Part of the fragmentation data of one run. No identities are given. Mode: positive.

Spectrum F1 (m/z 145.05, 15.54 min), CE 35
strong (>30%): 144.71
weak (<5%): 143.19

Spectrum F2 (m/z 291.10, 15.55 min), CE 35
strong (>30%): 273.75
medium (5-30%): 274.79 247.90 246.77
weak (<5%): 250.64

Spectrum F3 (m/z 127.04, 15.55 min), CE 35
strong (>30%): 126.70
weak (<5%): 108.89 105.96

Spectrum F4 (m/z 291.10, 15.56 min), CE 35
strong (>30%): 290.70
weak (<5%): 272.77

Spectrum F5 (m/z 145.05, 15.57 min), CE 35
strong (>30%): 144.61

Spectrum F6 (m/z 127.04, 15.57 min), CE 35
strong (>30%): 98.97

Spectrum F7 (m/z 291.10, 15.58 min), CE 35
strong (>30%): 273.76
medium (5-30%): 274.69 246.75
weak (<5%): 256.72 245.91

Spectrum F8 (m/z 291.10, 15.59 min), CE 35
strong (>30%): 272.81

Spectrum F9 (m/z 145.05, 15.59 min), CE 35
strong (>30%): 144.61

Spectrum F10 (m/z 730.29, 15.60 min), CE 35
strong (>30%): 504.50
medium (5-30%): 712.26 694.73 532.58 503.87 486.09
weak (<5%): 711.54 502.95

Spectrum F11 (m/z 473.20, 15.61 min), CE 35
strong (>30%): 454.58 206.68
medium (5-30%): 453.67 436.46 248.69

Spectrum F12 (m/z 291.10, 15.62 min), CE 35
strong (>30%): 290.72
weak (<5%): 272.78

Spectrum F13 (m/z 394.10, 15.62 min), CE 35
strong (>30%): 272.74
medium (5-30%): 121.58

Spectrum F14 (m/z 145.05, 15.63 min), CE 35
strong (>30%): 144.75

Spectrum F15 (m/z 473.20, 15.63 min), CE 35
strong (>30%): 454.45 206.71
medium (5-30%): 472.83 453.11 436.70 248.66

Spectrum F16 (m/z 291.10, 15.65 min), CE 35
strong (>30%): 290.75
weak (<5%): 272.79

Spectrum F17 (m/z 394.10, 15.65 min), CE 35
strong (>30%): 272.75
medium (5-30%): 121.69

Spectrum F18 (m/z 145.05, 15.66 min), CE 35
strong (>30%): 144.58

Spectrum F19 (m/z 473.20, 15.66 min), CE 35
strong (>30%): 454.53 206.69
medium (5-30%): 472.84 453.54 436.67 436.05 248.60
weak (<5%): 224.72

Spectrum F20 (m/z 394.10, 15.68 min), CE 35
strong (>30%): 272.77
medium (5-30%): 121.71

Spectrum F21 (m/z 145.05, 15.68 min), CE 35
strong (>30%): 144.62

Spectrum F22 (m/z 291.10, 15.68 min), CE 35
strong (>30%): 290.71
weak (<5%): 272.71

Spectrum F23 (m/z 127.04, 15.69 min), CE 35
strong (>30%): 126.71

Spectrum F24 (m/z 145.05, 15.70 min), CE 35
strong (>30%): 144.60

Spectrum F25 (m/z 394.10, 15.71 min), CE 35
strong (>30%): 272.78
medium (5-30%): 121.59

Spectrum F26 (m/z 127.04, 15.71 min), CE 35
strong (>30%): 126.69
weak (<5%): 116.90

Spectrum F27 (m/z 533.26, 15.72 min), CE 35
strong (>30%): 370.62
medium (5-30%): 208.78

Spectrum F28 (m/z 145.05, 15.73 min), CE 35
strong (>30%): 134.00 132.11

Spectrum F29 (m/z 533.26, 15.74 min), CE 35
strong (>30%): 370.64
medium (5-30%): 208.82

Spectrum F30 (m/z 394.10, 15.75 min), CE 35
strong (>30%): 272.73
medium (5-30%): 121.59

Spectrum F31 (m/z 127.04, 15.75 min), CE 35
strong (>30%): 126.69

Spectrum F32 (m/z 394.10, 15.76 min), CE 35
strong (>30%): 272.76
weak (<5%): 121.67

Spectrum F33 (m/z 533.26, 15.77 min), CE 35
strong (>30%): 370.65
medium (5-30%): 208.76

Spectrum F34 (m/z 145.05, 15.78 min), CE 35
strong (>30%): 144.71
weak (<5%): 120.03

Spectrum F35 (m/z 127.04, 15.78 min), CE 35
strong (>30%): 126.73
weak (<5%): 108.92

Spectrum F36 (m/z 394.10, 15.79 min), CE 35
strong (>30%): 272.75
medium (5-30%): 121.67

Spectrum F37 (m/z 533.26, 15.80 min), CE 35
strong (>30%): 370.63
medium (5-30%): 208.73

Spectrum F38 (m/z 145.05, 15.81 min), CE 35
strong (>30%): 144.78
weak (<5%): 98.97

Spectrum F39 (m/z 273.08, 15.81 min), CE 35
strong (>30%): 272.75
weak (<5%): 254.72

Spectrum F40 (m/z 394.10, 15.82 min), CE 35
strong (>30%): 272.77
medium (5-30%): 121.61

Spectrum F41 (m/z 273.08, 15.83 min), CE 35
strong (>30%): 272.76
weak (<5%): 254.73

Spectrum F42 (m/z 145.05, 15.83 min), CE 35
strong (>30%): 144.58

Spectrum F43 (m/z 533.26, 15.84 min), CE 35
strong (>30%): 370.65
medium (5-30%): 208.72
weak (<5%): 532.99

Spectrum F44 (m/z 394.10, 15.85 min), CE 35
strong (>30%): 272.72
medium (5-30%): 121.70

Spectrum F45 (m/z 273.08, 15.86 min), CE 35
strong (>30%): 272.72

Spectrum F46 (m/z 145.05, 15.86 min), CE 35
strong (>30%): 144.66
weak (<5%): 142.83 98.97 69.99

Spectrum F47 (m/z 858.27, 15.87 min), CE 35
strong (>30%): 840.35 678.52
medium (5-30%): 839.58 838.82 677.74 516.29

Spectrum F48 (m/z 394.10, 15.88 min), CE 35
strong (>30%): 272.74
weak (<5%): 121.71

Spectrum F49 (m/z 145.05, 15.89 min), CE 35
strong (>30%): 144.67

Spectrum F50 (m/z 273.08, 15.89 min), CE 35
strong (>30%): 272.72

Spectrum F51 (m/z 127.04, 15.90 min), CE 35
strong (>30%): 126.72
weak (<5%): 118.91 113.92 80.89

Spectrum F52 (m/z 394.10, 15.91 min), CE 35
strong (>30%): 272.77
medium (5-30%): 121.57

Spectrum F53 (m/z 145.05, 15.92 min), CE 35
strong (>30%): 143.11
medium (5-30%): 56.92

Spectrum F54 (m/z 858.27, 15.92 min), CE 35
strong (>30%): 839.84 678.44
medium (5-30%): 840.56

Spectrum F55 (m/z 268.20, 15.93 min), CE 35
strong (>30%): 267.82
weak (<5%): 250.92

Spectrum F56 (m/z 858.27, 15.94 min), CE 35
strong (>30%): 840.33 678.63
medium (5-30%): 839.69 838.84 678.01
weak (<5%): 516.38

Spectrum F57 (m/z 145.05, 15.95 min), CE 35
strong (>30%): 144.61

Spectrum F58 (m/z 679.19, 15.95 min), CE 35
strong (>30%): 660.70
medium (5-30%): 516.54 486.50 324.57
weak (<5%): 354.59

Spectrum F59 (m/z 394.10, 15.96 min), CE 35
strong (>30%): 272.77
medium (5-30%): 121.67

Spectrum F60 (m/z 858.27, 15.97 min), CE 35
strong (>30%): 840.10 678.47

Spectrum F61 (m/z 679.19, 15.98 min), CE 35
strong (>30%): 660.73
medium (5-30%): 516.70 486.64 324.75
weak (<5%): 485.96

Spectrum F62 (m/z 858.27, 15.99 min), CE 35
strong (>30%): 841.25 679.57 678.72
medium (5-30%): 840.46
weak (<5%): 516.69

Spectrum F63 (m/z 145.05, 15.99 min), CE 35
strong (>30%): 144.77
weak (<5%): 135.83 129.92

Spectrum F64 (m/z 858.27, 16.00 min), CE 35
strong (>30%): 840.16 678.49

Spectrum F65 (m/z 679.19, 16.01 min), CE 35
strong (>30%): 660.77
medium (5-30%): 516.58 486.61 485.95 324.86
weak (<5%): 354.63

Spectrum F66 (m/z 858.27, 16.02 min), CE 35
strong (>30%): 840.86 679.58 678.72
medium (5-30%): 841.52 839.87 516.42

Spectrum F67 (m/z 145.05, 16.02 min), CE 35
strong (>30%): 144.73

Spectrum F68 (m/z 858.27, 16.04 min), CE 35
strong (>30%): 840.16 678.46
medium (5-30%): 839.10
weak (<5%): 516.44

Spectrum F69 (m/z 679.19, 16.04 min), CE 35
strong (>30%): 660.74
medium (5-30%): 660.13 516.52 486.58 324.79
weak (<5%): 354.80

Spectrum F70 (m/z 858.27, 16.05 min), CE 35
strong (>30%): 840.99 679.54 678.73
medium (5-30%): 841.73 839.94
weak (<5%): 517.10 516.12

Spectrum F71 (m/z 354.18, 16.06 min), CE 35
strong (>30%): 318.66
medium (5-30%): 318.05 300.78 230.70

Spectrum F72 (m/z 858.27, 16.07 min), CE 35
strong (>30%): 840.10 678.58
medium (5-30%): 677.97
weak (<5%): 838.87

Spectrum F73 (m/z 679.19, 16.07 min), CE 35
strong (>30%): 660.76
medium (5-30%): 516.61 486.42 324.58
weak (<5%): 354.80

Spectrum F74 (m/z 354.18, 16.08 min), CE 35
strong (>30%): 318.59
medium (5-30%): 300.75 230.81
weak (<5%): 248.71

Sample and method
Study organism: Solanum lycopersicum
Mass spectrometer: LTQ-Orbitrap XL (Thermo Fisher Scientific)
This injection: tissue: fruit; dev stage: stage 4 fruit; organism: Solanum lycopersicum; ecotype: Micro-Tom; cultivar: Micro-Tom
Study: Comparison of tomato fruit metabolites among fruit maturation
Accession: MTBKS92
